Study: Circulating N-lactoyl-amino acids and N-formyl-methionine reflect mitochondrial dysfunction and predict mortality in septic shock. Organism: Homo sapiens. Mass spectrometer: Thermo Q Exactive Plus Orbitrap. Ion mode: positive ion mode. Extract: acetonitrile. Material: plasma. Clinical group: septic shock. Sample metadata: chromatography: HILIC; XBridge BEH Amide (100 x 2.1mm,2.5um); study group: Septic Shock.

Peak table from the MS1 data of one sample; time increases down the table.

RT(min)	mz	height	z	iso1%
4.57	101.060	3.2e5	-	-
4.57	192.159	2.7e5	-	-
4.57	217.118	2.3e5	-	-
4.57	126.055	2.0e5	-	-
4.57	151.058	1.9e5	-	-
4.57	252.109	1.8e5	-	-
4.57	206.102	1.8e5	-	-
4.57	148.043	1.7e5	-	-
4.57	87.026	1.5e5	-	-
4.57	214.071	1.4e5	-	-
4.57	220.151	1.3e5	-	-
4.57	194.102	1.3e5	-	-
4.57	378.115	1.2e5	-	-
4.57	106.049	1.2e5	-	-
4.59	104.103	1.0e6	-	-
4.59	320.149	5.3e5	1	20
4.59	507.147	4.9e5	-	-
4.59	265.155	4.5e5	-	-
4.59	351.062	3.8e5	-	-
4.59	254.150	2.0e5	-	-
4.59	954.945	1.9e5	-	-
4.59	382.056	1.8e5	-	-
4.59	291.120	1.4e5	-	-
4.59	328.206	1.4e5	-	-
4.61	387.085	1.1e6	-	-
4.61	502.192	7.2e5	1	26
4.61	104.143	3.9e5	-	-
4.61	104.119	3.4e5	-	-
4.61	574.137	2.7e5	-	-
4.61	153.022	1.9e5	-	-
4.61	104.099	1.5e5	-	-
4.61	496.181	1.3e5	-	-
4.63	347.163	1.8e6	1	20
4.63	448.222	1.7e6	1	14
4.63	118.129	5.5e5	-	-
4.63	191.150	5.1e5	-	-
4.63	338.236	2.8e5	-	-
4.63	284.020	1.5e5	-	-
4.65	249.181	6.8e5	-	-
4.65	292.150	6.6e5	-	-
4.65	361.070	5.9e5	-	-
4.65	260.149	3.9e5	-	-
4.65	474.238	3.1e5	-	-
4.65	211.144	1.7e5	-	-
4.65	474.180	1.5e5	-	-
4.67	166.084	1.9e6	-	-
4.67	104.103	1.3e6	-	-
4.67	156.042	1.1e6	-	-
4.67	283.163	1.0e6	-	-
4.67	236.162	6.7e5	-	-
4.67	562.322	5.2e5	1	39
4.67	767.350	4.5e5	1	54
4.67	118.789	4.4e5	-	-
4.67	117.390	4.3e5	-	-
4.67	894.939	4.2e5	-	-
4.67	273.121	2.9e5	-	-
4.67	182.058	2.7e5	-	-
4.67	262.178	2.5e5	-	-
4.67	264.126	1.9e5	-	-
4.67	106.065	1.5e5	-	-
4.69	129.102	1.2e6	-	-
4.69	553.207	9.4e5	1	27
4.69	559.166	6.5e5	-	-
4.69	84.081	5.4e5	-	-
4.69	425.231	3.4e5	-	-
4.69	74.096	3.2e5	-	-
4.69	333.148	2.2e5	-	-
4.69	104.100	2.1e5	-	-
4.69	222.183	2.1e5	-	-
4.69	275.069	2.1e5	-	-
4.69	356.134	1.9e5	-	-
4.69	492.191	1.7e5	-	-
4.69	416.232	1.6e5	-	-
4.69	328.139	1.5e5	-	-
4.69	580.144	1.5e5	-	-
4.71	308.152	1.1e6	1	22
4.71	128.107	8.8e5	-	-
4.71	105.104	8.6e5	1	16
4.71	293.057	7.5e5	-	-
4.71	693.219	5.4e5	-	-
4.71	88.076	3.9e5	-	-
4.71	227.103	3.3e5	-	-
4.71	216.069	2.0e5	-	-
4.71	386.117	1.7e5	-	-
4.71	203.150	1.2e5	-	-
4.73	140.107	1.9e6	1	7
4.73	326.087	1.7e6	1	16
4.73	98.096	1.2e6	-	-
4.73	177.134	7.9e5	-	-
4.73	118.042	4.8e5	-	-
4.73	402.077	4.3e5	-	-
4.73	321.148	4.2e5	-	-
4.73	414.248	3.2e5	-	-
4.73	315.137	2.7e5	-	-
4.73	269.059	1.3e5	-	-
4.75	705.175	1.2e6	1	31
4.75	150.055	1.1e6	-	-
4.75	507.163	9.2e5	1	27
4.75	628.180	6.3e5	-	-
4.75	357.075	6.3e5	-	-
4.75	351.062	5.7e5	-	-
4.75	759.182	5.2e5	-	-
4.75	140.016	4.5e5	-	-
4.75	489.208	3.9e5	-	-
4.75	200.038	3.6e5	-	-
4.75	207.059	3.2e5	-	-
4.75	104.689	2.8e5	-	-
4.75	258.108	2.7e5	-	-
4.75	148.114	2.7e5	-	-
4.75	103.530	2.7e5	-	-
4.75	714.181	2.6e5	-	-
4.75	113.023	1.9e5	-	-
4.75	182.027	1.8e5	-	-
4.77	108.044	1.5e6	-	-
4.77	299.153	9.6e5	-	-
4.77	329.080	7.4e5	-	-
4.77	958.935	5.8e5	-	-
4.77	172.083	4.8e5	-	-
4.77	277.085	4.1e5	-	-
4.77	403.171	2.2e5	-	-
4.77	132.138	1.6e5	-	-
4.77	438.235	1.5e5	-	-
4.77	251.196	1.4e5	-	-
4.77	148.133	1.3e5	-	-
4.78	201.160	1.5e6	-	-
4.78	104.112	1.2e6	-	-
4.78	119.049	1.2e6	-	-
4.78	91.054	9.7e5	-	-
4.78	343.113	9.4e5	1	25
4.78	147.044	8.9e5	-	-
4.78	322.132	7.6e5	-	-
4.78	480.186	7.2e5	-	-
4.78	116.107	6.2e5	-	-
4.78	95.049	6.2e5	-	-
4.78	134.118	5.4e5	-	-
4.78	446.201	4.9e5	-	-
4.78	113.060	4.7e5	-	-
4.78	104.122	4.6e5	-	-
4.78	183.078	3.7e5	-	-
4.78	118.065	3.5e5	-	-
4.78	723.185	2.6e5	-	-
4.78	525.171	2.6e5	-	-
4.78	324.129	2.2e5	-	-
4.78	241.079	1.6e5	-	-
4.78	311.074	1.6e5	-	-
4.78	237.087	1.3e5	-	-
4.78	576.301	1.2e5	-	-
4.80	387.150	1.2e6	-	-
4.80	707.190	1.1e6	1	26
4.80	168.065	8.8e5	1	11
4.80	224.113	8.6e5	-	-
4.80	255.134	6.4e5	-	-
4.80	675.164	5.3e5	-	-
4.80	366.079	5.2e5	-	-
4.80	241.155	4.6e5	-	-
4.80	344.098	3.2e5	-	-
4.80	361.124	2.9e5	-	-
4.80	318.191	2.5e5	-	-
4.80	332.134	2.0e5	-	-
4.82	406.116	1.5e6	1	17
4.82	90.091	1.3e6	-	-
4.82	677.180	1.2e6	1	26
4.82	160.037	9.8e5	-	-
4.82	685.208	8.0e5	1	35
4.82	219.098	7.2e5	-	-
4.82	242.113	5.7e5	-	-
4.82	477.153	3.7e5	-	-
4.82	573.203	3.2e5	-	-
4.82	598.170	2.5e5	-	-
4.82	247.106	2.1e5	-	-
4.82	451.120	1.9e5	-	-
4.82	164.070	1.8e5	-	-
4.82	121.065	1.4e5	-	-
4.84	463.138	1.7e6	1	22
4.84	286.122	1.6e6	1	18
4.84	119.016	1.4e6	-	-
4.84	502.166	1.1e6	-	-
4.84	352.089	7.2e5	-	-
4.84	242.132	5.4e5	-	-
4.84	459.197	4.5e5	-	-
4.84	109.052	4.4e5	-	-
4.84	93.057	4.0e5	-	-
4.84	92.049	3.9e5	-	-
4.84	359.145	3.6e5	-	-
4.84	765.333	3.3e5	-	-
4.84	355.069	2.9e5	-	-
4.84	141.018	2.9e5	-	-
4.84	437.155	2.7e5	-	-
4.84	101.023	2.4e5	-	-
4.84	345.342	2.4e5	-	-
4.84	449.176	2.4e5	-	-
4.84	201.984	2.3e5	-	-
4.84	167.037	2.3e5	-	-
4.84	471.197	2.3e5	-	-
4.84	399.176	2.2e5	-	-
4.84	131.033	2.1e5	-	-
4.84	337.176	2.1e5	-	-
4.84	187.108	2.1e5	-	-
4.84	160.108	1.9e5	-	-
4.84	341.660	1.5e5	-	-
